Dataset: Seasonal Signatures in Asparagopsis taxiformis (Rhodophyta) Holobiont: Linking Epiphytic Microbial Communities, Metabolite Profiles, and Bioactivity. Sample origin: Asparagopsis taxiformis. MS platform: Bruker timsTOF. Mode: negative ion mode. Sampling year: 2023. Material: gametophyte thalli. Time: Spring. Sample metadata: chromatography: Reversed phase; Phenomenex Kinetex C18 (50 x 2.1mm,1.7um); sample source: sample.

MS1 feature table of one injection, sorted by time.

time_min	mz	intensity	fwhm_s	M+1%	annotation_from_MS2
9.21	737.4522	2.4e5	7	41
9.21	869.5101	1.6e4	11	56
9.21	611.5450	1.4e4	13	44
9.21	575.3999	3.8e3	7	-
9.24	461.3643	3.0e4	7	30
9.24	295.2648	1.6e4	9	18
9.24	616.4618	5.6e3	11	-
9.27	763.4680	3.8e4	6	50
9.27	695.3128	2.8e4	6	40
9.27	681.2975	1.7e4	6	-
9.30	407.2661	7.1e4	65	31
9.30	606.4413	1.1e4	6	-
9.30	813.4840	6.2e3	7	-
9.30	640.3037	5.4e3	28	-
9.30	616.4257	5.2e3	7	37
9.30	476.2766	4.4e3	20	-
9.30	455.2717	3.4e3	39	48
9.33	269.2493	8.0e4	17	-
9.33	700.3249	6.5e4	22	31	C37H43FN7O6-
9.33	453.2717	2.4e4	49	-
9.33	443.2430	1.6e4	47	31
9.33	415.3072	1.3e4	7	-
9.33	843.3932	1.1e4	7	44
9.33	680.3190	1.0e4	22	-
9.33	574.4518	8.5e3	6	-
9.33	516.2889	7.8e3	22	33
9.33	401.2917	5.0e3	9	-
9.33	214.8353	4.6e3	69	-
9.33	599.5454	3.6e3	15	-
9.33	496.2821	3.3e3	24	-
9.33	587.3405	3.1e3	49	-
9.36	577.4151	2.1e4	11	36
9.36	589.4149	1.5e4	7	37
9.36	789.4825	8.9e3	9	50
9.36	468.2896	6.8e3	57	-
9.39	686.3094	1.7e5	22	30
9.39	751.4680	2.1e4	5	-
9.39	618.4419	1.4e4	7	40
9.39	997.4223	8.7e3	9	55
9.39	666.3032	8.0e3	22	32
9.39	668.3188	4.3e3	47	41
9.39	172.9106	3.5e3	11	-
9.42	839.4987	5.0e5	7	50
9.45	454.2739	7.6e3	49	-
9.48	270.2525	1.5e4	17	-
9.48	561.4197	1.2e4	7	-
9.48	509.3624	1.0e4	30	-
9.48	815.4986	8.2e3	7	-
9.48	509.2623	5.6e3	130	-
9.48	307.2647	3.5e3	11	-
9.52	591.4309	5.4e4	8	35
9.52	479.3747	4.3e4	6	30
9.52	1001.3721	2.6e4	9	48
9.52	547.4048	2.5e4	13	37
9.52	823.4892	1.3e4	8	51
9.52	559.4048	5.3e3	9	-
9.52	632.4572	5.2e3	11	-
9.52	691.4560	3.8e3	8	-
9.55	603.4312	4.4e3	15	-
9.58	765.4834	2.6e6	7	42
9.58	242.1766	4.5e4	13	13	C13H24NO3-
9.61	658.2782	4.0e4	11	30
9.61	881.4939	1.5e4	11	49
9.61	672.2937	1.4e4	13	-
9.64	791.4985	6.4e4	7	44
9.64	841.5130	3.7e4	9	52
9.64	575.4352	2.5e4	7	37
9.67	157.1236	2.9e4	13	9
9.67	395.3169	2.2e4	8	-
9.67	573.4200	1.3e4	8	36
9.67	720.2948	8.0e3	9	34
9.67	600.4682	5.4e3	8	-
9.67	927.3442	3.8e3	9	-
9.67	602.4464	3.8e3	7	-
9.67	715.4582	3.2e3	11	61
9.70	561.4199	3.0e4	7	36
9.70	817.5127	4.4e3	7	-
9.73	295.2647	1.1e5	7	20
9.73	625.5606	3.6e3	9	-
9.76	779.4989	4.6e4	7	38
9.76	867.5307	8.8e3	6	-
9.76	605.4462	7.9e3	9	42
9.76	134.8949	3.5e3	93	-
9.79	616.4621	1.2e4	7	-
9.79	715.6085	3.9e3	30	59
9.83	369.3016	5.4e4	8	24
9.86	575.4359	6.1e4	8	36
9.89	339.3274	5.8e4	11	25
9.92	672.2939	2.2e4	9	31
9.92	488.2575	4.7e3	9	-
9.95	283.2648	8.7e5	7	19
9.95	793.5148	4.6e5	7	46
9.95	658.2783	6.2e4	9	30
9.95	613.5607	2.4e4	9	41
9.95	640.3044	1.9e4	15	34
9.95	391.0218	1.1e4	13	-
9.95	476.2766	9.6e3	15	31
9.95	313.2949	7.7e3	19	-
9.95	666.3035	7.3e3	15	33
9.95	405.0373	5.9e3	13	-
9.95	612.2736	4.7e3	9	-
9.95	305.0039	3.3e3	13	-
9.98	686.3095	4.5e5	13	31
9.98	700.3250	1.4e5	15	31
9.98	516.2891	2.4e4	15	27
9.98	496.2829	9.2e3	15	27
9.98	556.3018	7.2e3	13	32
9.98	332.2975	6.9e3	13	-
9.98	680.3187	5.7e3	15	43
9.98	536.2953	3.6e3	15	-
10.01	819.5306	1.8e4	7	44
10.01	656.4944	8.7e3	7	-
10.01	676.2795	8.5e3	19	34
10.01	769.5003	4.1e3	9	-
10.04	383.3536	1.2e4	7	-
10.04	725.6132	6.1e3	56	-
10.04	741.5169	3.7e3	15	49
10.07	309.2809	1.0e4	7	-
10.07	589.4519	9.8e3	7	37
10.07	719.4879	6.3e3	7	43
10.10	714.5818	1.3e4	48	-
10.10	827.4964	1.1e4	7	-
10.10	813.4804	8.4e3	7	-
10.10	745.5028	3.7e3	16	48
10.10	536.1576	3.6e3	9	-
10.10	813.5370	3.4e3	7	-
10.13	679.6083	7.1e3	58	-
10.13	738.6263	6.2e3	56	51
10.13	239.0603	4.6e3	9	-
10.16	724.6104	1.2e4	56	-
10.16	451.2937	1.2e4	122	-
10.16	716.5832	5.5e3	56	50
10.16	445.3691	5.2e3	9	-
10.16	807.5232	4.0e3	22	-
10.20	381.3744	2.0e4	20	29
10.20	715.5868	6.7e3	38	-
10.20	507.4066	6.6e3	7	-
10.20	538.4490	4.8e3	9	-
10.22	678.6051	1.5e4	61	-
10.22	405.2868	6.1e3	51	-
10.22	575.4722	5.7e3	7	-
10.25	391.3115	8.1e3	67	-
10.25	214.8354	7.0e3	75	-
10.25	328.2858	5.5e3	9	-
10.25	452.2951	3.5e3	123	-
10.28	375.2942	9.0e4	78	28
10.28	670.5093	1.3e4	9	46
10.28	720.2953	1.1e4	10	32
10.28	847.4984	7.3e3	9	54
10.31	311.2963	1.2e4	12	-
10.31	218.8313	7.0e3	75	-
10.31	182.9891	3.7e3	183	-
10.37	377.2956	6.0e3	71	-
10.40	389.3098	1.3e5	67	28
10.40	821.5458	3.7e4	7	46
10.40	459.3273	6.8e3	11	-
10.43	367.3587	3.3e4	15	30
10.43	657.4774	5.3e3	9	-
10.46	621.4378	1.2e4	8	35
10.46	607.4225	1.2e4	8	46
10.46	891.4487	5.0e3	9	-
10.46	893.4467	4.6e3	9	-
10.46	897.5379	3.3e3	13	46
10.50	686.3097	1.7e5	14	30
10.50	700.3252	6.4e4	14	31
10.50	297.2804	1.1e4	7	-
10.50	815.4965	8.0e3	7	-
10.50	829.5116	7.4e3	5	-
10.50	496.2825	3.1e3	14	-
10.53	676.2791	9.0e3	16	37
10.53	516.2884	7.8e3	16	27
10.53	391.0214	4.6e3	13	-
10.53	699.4231	4.3e3	9	-
10.53	332.2968	3.2e3	16	-
10.56	645.4783	1.1e4	9	42
10.56	671.4938	7.4e3	10	45
10.56	832.3250	4.6e3	30	44
10.59	329.2889	8.3e4	45	27
10.59	216.8334	1.3e4	75	-
10.59	564.4645	7.6e3	10	38
10.59	837.5376	4.4e3	25	50
10.59	619.4231	4.4e3	10	40
10.59	633.4368	3.4e3	8	-
10.61	668.3191	2.3e4	12	33
10.61	682.3347	1.0e4	10	35
10.61	865.4643	4.0e3	19	62
10.61	851.5524	3.7e3	23	55
10.64	818.3093	4.3e3	34	-
10.64	662.3284	3.0e3	8	-
10.66	449.2952	4.6e4	116	37
10.66	891.4486	9.0e3	9	-
10.66	893.4467	8.9e3	9	-
10.66	720.2956	7.6e3	12	33
10.66	663.4890	7.6e3	100	51
10.69	659.4938	8.1e3	13	47
10.69	435.8486	4.7e3	9	62
10.69	734.3093	3.8e3	14	-
10.69	365.2858	3.7e3	14	-
10.69	403.3255	3.5e3	88	-
10.72	112.9858	2.6e4	71	-
